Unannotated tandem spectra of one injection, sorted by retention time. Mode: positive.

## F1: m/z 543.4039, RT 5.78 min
HIGH: 543.404. MID: 261.146,540.535. LOW: 129.091,139.038,171.000,245.158,245.193,247.168,251.189,265.173,284.296,309.133,311.299,319.226,320.228,321.237,322.237,407.384,457.871,474.353,487.270,540.492,540.834,541.339,541.381,541.473,541.544.

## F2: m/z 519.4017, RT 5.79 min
HIGH: 239.164,519.405. MID: 240.166,303.228,503.410,517.376. LOW: 109.103,189.163,237.170,241.170,247.172,295.226,304.241,321.244,379.286,391.363,405.339,405.365,459.430,469.393,483.438,487.413,501.403,504.418.

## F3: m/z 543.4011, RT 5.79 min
HIGH: 543.404. MID: 540.536. LOW: 163.149,166.168,233.188,245.146,246.161,257.265,261.111,261.142,264.185,265.177,283.264,311.294,319.222,321.083,321.262,324.398,355.841,387.291,388.039,395.179,417.304,433.337,524.902,527.417,541.389,541.552.

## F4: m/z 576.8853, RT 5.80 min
HIGH: 557.458,559.471,576.888. MID: 81.070,163.111,175.144,189.168,190.904,277.216,279.235,291.228,305.248,319.257,371.333,373.286,375.360,387.355,395.283,403.360,404.362,419.359,461.359,539.434,541.457,558.447,560.477,561.490,574.453.

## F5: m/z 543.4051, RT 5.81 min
HIGH: 543.402. LOW: 129.095,217.179,239.215,245.153,256.261,259.187,261.141,262.153,271.168,277.139,284.265,287.906,292.063,301.215,321.245,403.271,421.252,442.214,466.067,489.200,519.287,524.411,524.904,540.530,541.326,541.396,541.540.

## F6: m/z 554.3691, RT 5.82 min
HIGH: 554.374. MID: 80.947,85.099,99.117,125.099,135.115,211.141,301.081,311.130,384.658,397.310,498.441,521.447,533.454,539.440,551.634,552.630. LOW: 158.964,181.186,221.146,225.167,251.234,301.284,338.176,355.266,499.411,535.434,550.628.

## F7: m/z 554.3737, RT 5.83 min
HIGH: 551.638,554.374. MID: 219.208,254.236,380.157,499.421,515.449,521.444,550.625,551.384,552.638. LOW: 81.072,145.104,147.082,194.130,255.159,259.174,263.195,272.169,359.379,365.193,389.975,441.972,485.171,487.375,495.469,513.297,539.450.

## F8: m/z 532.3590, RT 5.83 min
HIGH: 532.362. MID: 309.187,443.159,461.264,498.451. LOW: 158.977,206.020,221.885,237.145,243.178,263.240,273.173,274.175,275.283,290.913,395.332,405.307,412.373,417.364,434.412,447.705,482.460,496.436,499.471,515.450,516.453,525.280,529.379.

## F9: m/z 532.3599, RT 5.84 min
HIGH: 532.359. LOW: 111.110,151.151,183.121,184.894,185.138,191.111,203.022,209.110,214.168,225.970,237.220,258.823,265.130,271.179,289.992,319.267,391.362,445.183,455.383,475.446,477.407,479.367,499.460,529.390,529.460,529.515,530.375.

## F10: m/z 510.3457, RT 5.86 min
HIGH: 510.348. MID: 183.990,217.968,302.819,459.432,489.442,508.586. LOW: 121.102,129.127,135.114,165.162,186.132,188.941,203.057,232.124,251.132,256.266,297.160,370.186,382.092,413.387,442.743,463.152,472.361,483.841,507.311,507.357,507.406.

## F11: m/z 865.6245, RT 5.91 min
HIGH: 865.628. MID: 259.238,276.985,579.310,699.237. LOW: 82.944,190.896,232.197,232.798,247.020,264.832,326.813,366.205,385.269,421.839,472.306,517.456,530.662,643.222,685.258,713.238,770.611,804.364,806.553,807.954,819.624,862.552,863.565.

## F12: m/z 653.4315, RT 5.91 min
HIGH: 391.199. MID: 189.005,371.163,373.180,375.188,389.184,392.193,393.155,394.206,619.452,651.413. LOW: 172.995,191.011,191.029,228.030,285.098,313.275,375.160,386.199,390.177,391.915,392.225,393.192,483.187,485.095,609.387,650.453,651.493.

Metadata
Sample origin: Homo sapiens
Mass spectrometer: maXis
Preparation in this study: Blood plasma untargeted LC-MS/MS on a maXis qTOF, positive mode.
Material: blood plasma
Time: 060 min after dosing
Method: LC-MS/MS positive mode maXis
Treatment: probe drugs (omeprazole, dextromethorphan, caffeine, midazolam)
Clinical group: before antibiotics
Project: INN - Drug Metabolism Blood
MassIVE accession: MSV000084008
